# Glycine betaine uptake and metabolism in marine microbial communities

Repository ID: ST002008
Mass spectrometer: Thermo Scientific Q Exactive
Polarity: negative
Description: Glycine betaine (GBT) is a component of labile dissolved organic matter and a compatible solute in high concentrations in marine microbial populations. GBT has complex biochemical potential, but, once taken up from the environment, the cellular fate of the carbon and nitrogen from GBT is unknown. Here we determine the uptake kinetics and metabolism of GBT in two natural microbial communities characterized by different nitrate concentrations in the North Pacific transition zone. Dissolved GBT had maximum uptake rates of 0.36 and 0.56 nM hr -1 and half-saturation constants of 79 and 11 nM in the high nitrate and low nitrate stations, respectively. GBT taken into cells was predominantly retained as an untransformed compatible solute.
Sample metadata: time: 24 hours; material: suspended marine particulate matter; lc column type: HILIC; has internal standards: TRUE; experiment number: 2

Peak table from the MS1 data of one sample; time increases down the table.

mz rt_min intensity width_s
74.9927 4.28 2.1e5 17
72.0079 4.28 1.7e5 29
116.0289 4.28 1.6e5 13
87.0189 4.28 1.3e5 11
94.0287 4.28 1.2e5 6
115.0390 4.29 2.8e5 30
60.8696 4.31 6.3e5 11
209.9489 4.31 4.2e5 6
88.0029 4.32 1.0e5 11
63.9913 4.34 1.9e5 13
82.0287 4.40 5.9e5 8
136.0507 4.40 5.8e5 8
68.0130 4.40 5.4e5 6
105.0448 4.40 4.5e5 6
120.0557 4.40 4.4e5 6
133.0511 4.40 4.1e5 8
130.0402 4.40 4.1e5 5
121.0510 4.40 4.0e5 8
111.0553 4.40 4.0e5 6
134.0351 4.40 3.9e5 7
148.0509 4.40 3.9e5 7
99.0189 4.40 3.9e5 4
124.0507 4.40 3.8e5 6
123.0554 4.40 3.8e5 6
110.0348 4.40 3.2e5 6
118.0401 4.40 3.0e5 8
171.0669 4.40 3.0e5 8
95.0240 4.40 2.9e5 9
65.9973 4.40 2.7e5 8
159.0669 4.40 2.5e5 8
162.0667 4.40 2.4e5 9
138.0664 4.40 1.9e5 11
100.0393 4.40 1.5e5 17
94.0287 4.40 1.1e5 5
186.0782 4.42 2.1e5 8
95.9791 4.42 1.4e5 18
90.9703 4.43 9.2e4 15
60.8695 4.47 5.0e5 6
141.0005 4.51 1.0e5 14
60.8696 4.53 5.3e5 8
60.9567 4.54 3.3e5 36
239.1401 4.54 1.1e5 13
81.0446 4.57 2.7e5 24
311.1693 4.57 1.8e5 32
134.8938 4.61 8.2e4 8
114.9352 4.64 6.2e5 13
227.2016 4.67 1.9e5 35
61.0107 4.67 1.8e5 22
154.0866 4.67 1.3e5 24
91.0291 4.70 6.7e5 8
60.9803 4.70 3.7e5 24
147.0668 4.70 2.2e5 12
99.9248 4.70 9.9e4 8
61.0042 4.72 3.8e5 16
61.0270 4.72 3.2e5 54
123.9011 4.72 1.7e5 55
61.0169 4.73 6.3e5 10
74.9927 4.73 1.8e5 19
325.1852 4.73 1.2e5 17
188.9389 4.75 1.8e5 46
61.0368 4.76 1.5e5 18
60.8696 4.78 6.3e5 13
71.0127 4.78 3.2e5 42
186.0781 4.79 2.0e5 22
210.0593 4.79 1.4e5 19
114.9352 4.81 6.5e5 11
102.0550 4.81 1.7e5 38
96.9763 4.81 9.6e4 13
157.0513 4.83 1.9e5 14
92.0495 4.83 1.6e5 14
95.0240 4.84 9.4e4 7
90.9703 4.86 9.6e4 8
81.0446 4.87 2.1e5 17
112.9982 4.89 1.5e5 17
60.9785 4.92 3.0e5 20
138.0664 4.92 2.5e5 10
65.9973 4.92 2.1e5 8
110.0349 4.92 2.0e5 30
122.9665 4.92 1.4e5 33
93.0003 4.94 5.6e5 19
180.0897 4.94 2.7e5 24
96.9687 4.94 1.1e5 7
60.9568 4.95 3.1e5 22
124.0506 4.95 1.5e5 12
88.0028 4.97 1.2e5 8
146.0238 4.97 9.6e4 12
249.9704 4.98 2.8e5 166
157.1227 5.00 5.8e5 218
180.0935 5.00 4.0e5 31
68.0131 5.00 3.6e5 7
136.0507 5.00 2.9e5 12
163.0618 5.00 2.5e5 20
173.0825 5.00 1.6e5 11
117.0183 5.00 8.4e4 8
227.2016 5.01 1.6e5 133
239.1400 5.01 1.4e5 11
165.0187 5.03 3.3e5 76
137.9397 5.03 1.1e5 10
339.9045 5.04 6.0e5 238
194.9055 5.06 2.5e5 65
60.9475 5.09 5.0e5 139
178.0806 5.12 2.3e5 19
92.0495 5.14 1.4e5 17
90.9703 5.14 1.0e5 9
228.0170 5.17 1.9e5 6
96.9688 5.17 1.2e5 9
228.9318 5.19 1.2e5 8
228.0131 5.20 2.1e5 22
129.0912 5.20 1.6e5 146
79.9562 5.20 1.4e5 20
60.9736 5.22 2.3e5 36
95.9831 5.23 2.7e5 24
100.0393 5.23 1.3e5 11
96.0080 5.23 1.2e5 10
88.0029 5.25 1.0e5 7
61.0270 5.26 3.3e5 18
115.0391 5.26 1.2e5 11
154.0867 5.28 1.4e5 30
92.0243 5.29 4.6e5 6
105.0447 5.29 4.4e5 8
120.0557 5.29 4.0e5 7
136.0506 5.29 3.8e5 9
261.0965 5.29 3.7e5 18
134.0351 5.29 2.9e5 8
124.0506 5.29 2.8e5 4
118.0401 5.29 2.4e5 23
65.9972 5.29 1.9e5 5
138.0663 5.29 1.8e5 11
137.9397 5.29 1.0e5 16
114.9352 5.33 5.8e5 4
61.0267 5.33 2.6e5 5
95.9791 5.33 1.8e5 58
121.0510 5.34 4.8e5 9
133.0511 5.34 4.0e5 7
61.0031 5.34 3.7e5 31
131.0354 5.34 3.5e5 6
65.0134 5.34 3.3e5 22
226.0543 5.34 3.1e5 61
68.0131 5.34 2.8e5 15
110.0349 5.34 2.7e5 9
122.0349 5.34 1.8e5 13
96.0556 5.34 1.6e5 11
60.8696 5.36 5.8e5 6
214.0807 5.37 2.2e5 40
112.9982 5.37 1.9e5 7
90.9702 5.37 1.6e5 7
239.1402 5.37 1.4e5 41
122.9665 5.39 9.7e4 5
114.9352 5.40 6.4e5 8
99.9247 5.40 9.8e4 13
87.0189 5.40 9.8e4 8
61.0270 5.42 3.8e5 13
117.0183 5.42 1.0e5 7
199.0366 5.43 1.5e5 21
141.0006 5.43 1.0e5 6
164.0346 5.46 2.0e5 13
61.0044 5.48 6.1e5 8
61.0062 5.48 2.6e5 8
281.2490 5.49 1.2e5 18
171.0669 5.51 2.2e5 10
147.0667 5.51 1.5e5 11
135.0435 5.51 1.3e5 11
92.0495 5.56 1.3e5 17
132.0558 5.57 5.5e5 16
228.0141 5.57 1.9e5 28
228.9318 5.57 1.8e5 34
159.0668 5.57 1.5e5 7
90.9702 5.57 1.3e5 9
137.0362 5.57 9.5e4 17
60.9567 5.59 3.7e5 58
137.9396 5.59 1.0e5 7
61.0165 5.60 5.3e5 6
162.9594 5.63 2.0e5 44
61.0268 5.65 3.0e5 14
122.9666 5.67 1.2e5 8
61.0167 5.70 6.3e5 5
74.9927 5.70 2.0e5 53
68.0130 5.71 6.9e5 6
123.0554 5.71 6.6e5 5
111.0554 5.71 6.4e5 6
82.0287 5.71 6.1e5 5
110.0349 5.71 6.0e5 7
133.0510 5.71 5.6e5 8
81.0447 5.71 5.3e5 8
130.0401 5.71 5.3e5 6
171.0669 5.71 5.0e5 6
150.0665 5.71 4.0e5 4
99.0189 5.71 3.6e5 12
157.0511 5.71 3.5e5 5
95.0240 5.71 3.1e5 13
97.0396 5.71 2.4e5 8
114.0186 5.71 1.7e5 24
61.0359 5.74 3.5e5 23
61.0368 5.74 1.4e5 6
146.9652 5.74 1.1e5 13
114.9352 5.79 6.6e5 23
311.1693 5.81 1.6e5 96
115.0390 5.82 1.3e5 25
228.0088 5.84 2.1e5 65
172.0068 5.84 1.5e5 23
90.9703 5.84 1.4e5 18
560.8766 5.84 1.1e5 11
89.0233 5.85 4.3e5 45
122.9666 5.85 1.5e5 7
61.0270 5.88 3.1e5 9
61.0099 5.88 2.3e5 7
159.0669 5.88 1.5e5 7
102.0550 5.88 1.1e5 27
325.1846 5.91 1.5e5 41
112.9846 5.93 1.0e5 7
141.0006 5.93 1.0e5 10
72.0080 5.95 1.3e5 13
111.0190 5.96 2.3e5 18
148.0508 5.98 6.4e5 7
134.0351 5.98 5.6e5 5
65.0134 5.98 5.0e5 5
123.0554 5.98 4.8e5 5
111.0553 5.98 4.2e5 7
61.0270 5.99 2.8e5 4
96.9687 5.99 1.2e5 6
112.9982 6.01 1.5e5 34
114.0186 6.05 1.9e5 15
228.0123 6.05 1.2e5 5
76.9688 6.07 3.3e5 20
92.0495 6.08 1.9e5 86
154.0867 6.08 1.2e5 15
157.0116 6.08 1.0e5 5
61.0046 6.11 2.8e5 14
123.9011 6.11 1.7e5 92
95.9791 6.11 1.6e5 87
129.0912 6.13 1.7e5 75
121.0509 6.16 6.5e5 6
171.0669 6.16 6.4e5 7
91.0291 6.16 6.2e5 5
120.0557 6.16 5.9e5 9
105.0447 6.16 5.2e5 7
130.0401 6.16 4.9e5 8
133.0511 6.16 3.8e5 5
163.0618 6.16 3.5e5 6
61.0269 6.16 2.7e5 17
114.9352 6.17 5.8e5 11
95.0240 6.17 1.4e5 4
228.0112 6.20 1.2e5 7
60.8695 6.22 6.1e5 11
60.9732 6.22 1.7e5 9
112.9982 6.22 1.1e5 9
61.0166 6.25 6.7e5 5
169.0976 6.25 1.1e5 5
61.0359 6.27 3.1e5 28
139.0584 6.29 5.5e5 24
112.9847 6.29 9.8e4 5
95.0240 6.31 1.4e5 13
336.3279 6.32 1.1e5 14
88.0029 6.32 1.1e5 11
114.9352 6.34 5.7e5 10
117.0184 6.36 8.9e4 8
193.0503 6.39 2.1e5 59
87.0076 6.39 9.7e4 18
65.0134 6.40 3.5e5 6
65.9972 6.40 2.8e5 6
148.0507 6.40 2.5e5 19
110.0349 6.40 2.2e5 3
107.0240 6.40 1.6e5 15
124.0506 6.40 1.5e5 6
133.0510 6.40 1.5e5 6
100.0394 6.40 1.5e5 28
72.0080 6.40 1.3e5 11
61.0269 6.42 2.7e5 10
111.0190 6.42 1.2e5 11
112.9982 6.42 1.2e5 6
96.9763 6.43 1.2e5 42
97.0396 6.45 1.7e5 14
154.0866 6.45 1.5e5 34
157.0116 6.46 1.3e5 8
157.0512 6.48 1.2e5 7
112.9846 6.49 8.3e4 7
96.9687 6.51 9.2e4 13
114.9352 6.53 6.1e5 6
126.9971 6.53 5.2e5 9
61.0269 6.54 2.6e5 22
60.8696 6.56 6.6e5 8
61.0055 6.56 1.9e5 11
164.0346 6.57 1.5e5 12
213.0737 6.59 2.0e5 14
61.0100 6.60 1.8e5 16
186.9652 6.63 1.1e5 7
82.0287 6.65 6.7e5 4
159.0669 6.65 5.2e5 7
121.0509 6.65 5.2e5 11
131.0354 6.65 5.1e5 14
134.0351 6.65 5.1e5 8
110.0349 6.65 5.0e5 7
81.0447 6.65 4.9e5 4
133.0510 6.65 4.7e5 11
150.0665 6.65 4.7e5 7
163.0618 6.65 4.6e5 13
147.0668 6.65 4.6e5 8
124.0507 6.65 4.4e5 4
86.0236 6.65 4.3e5 5
123.0554 6.65 3.7e5 8
138.0664 6.65 3.6e5 7
95.0240 6.65 3.6e5 5
107.0240 6.65 3.0e5 9
99.0189 6.65 3.0e5 8
134.0715 6.65 2.9e5 7
173.0825 6.65 2.6e5 7
177.0775 6.65 2.6e5 8
135.0304 6.65 1.8e5 15
79.9562 6.65 1.3e5 17
161.0460 6.65 1.2e5 7
105.0447 6.66 4.9e5 8
102.0550 6.66 1.4e5 17
157.0513 6.68 5.0e5 7
130.0401 6.68 4.8e5 7
171.0669 6.68 4.8e5 9
118.0401 6.68 4.0e5 5
186.0780 6.68 3.4e5 12
210.0592 6.68 2.5e5 25
198.0781 6.68 2.4e5 9
189.0777 6.68 1.3e5 8
119.0604 6.68 1.0e5 9
61.0024 6.70 3.5e5 12
112.9981 6.70 1.4e5 9
141.0005 6.70 1.0e5 25
61.0173 6.73 6.3e5 8
61.0049 6.73 3.2e5 9
126.9862 6.73 2.7e5 37
106.9797 6.74 1.5e5 25
87.0076 6.74 1.2e5 12
126.9971 6.76 6.3e5 12
61.0359 6.76 3.2e5 16
125.9938 6.77 1.8e5 34
61.0270 6.79 3.3e5 20
162.9594 6.80 1.6e5 32
61.0040 6.84 2.8e5 15
129.0912 6.84 1.3e5 37
560.8770 6.84 1.1e5 8
114.9352 6.85 6.3e5 21
96.9687 6.87 1.1e5 8
237.1245 6.88 5.5e5 136
194.9055 6.88 2.6e5 24
90.9703 6.88 2.1e5 7
63.9995 6.88 1.8e5 10
146.9726 6.88 1.5e5 27
311.1694 6.88 1.0e5 17
228.0054 6.90 2.0e5 29
99.9247 6.90 1.0e5 8
60.9784 6.93 3.9e5 10
154.0866 6.93 1.5e5 9
164.0347 6.95 1.8e5 32
144.9568 6.95 1.1e5 15
61.0174 6.98 5.3e5 9
209.9687 6.98 1.3e5 21
130.0401 7.01 2.0e5 11
137.9396 7.01 1.3e5 36
214.0808 7.03 1.8e5 31
95.0240 7.04 1.2e5 6
61.0056 7.07 2.3e5 18
61.0267 7.11 3.0e5 17
60.9791 7.11 2.7e5 35
112.9981 7.11 1.1e5 18
154.0866 7.12 1.2e5 9
114.9352 7.14 4.9e5 29
228.0021 7.14 1.4e5 4
105.0447 7.17 6.4e5 5
121.0509 7.17 6.1e5 6
68.0130 7.17 5.9e5 5
131.0354 7.17 5.9e5 8
134.0351 7.17 5.8e5 6
118.0400 7.17 5.6e5 6
148.0508 7.17 5.5e5 6
171.0669 7.17 5.5e5 6
150.0665 7.17 5.5e5 5
123.0554 7.17 5.3e5 5
159.0669 7.17 5.2e5 5
82.0287 7.17 5.1e5 5
111.0554 7.17 4.8e5 7
99.0189 7.17 4.7e5 5
95.0240 7.17 4.4e5 6
81.0446 7.17 4.2e5 6
96.0556 7.17 3.7e5 6
173.0826 7.17 2.5e5 10
146.0715 7.17 2.3e5 4
97.0396 7.17 2.1e5 6
137.9396 7.17 1.4e5 14
100.0393 7.17 1.2e5 10
116.9334 7.20 2.7e5 67
60.9571 7.20 2.6e5 13
171.8471 7.20 1.3e5 9
61.0033 7.25 3.1e5 13
223.8936 7.25 1.3e5 26
299.6854 7.27 4.7e5 52
222.7647 7.27 3.7e5 54
60.8696 7.30 6.9e5 13
160.8422 7.30 4.8e5 23
61.0176 7.30 3.0e5 13
181.8417 7.32 3.1e5 45
158.8442 7.33 2.8e5 11
213.0737 7.33 1.6e5 10
228.0015 7.33 1.6e5 8
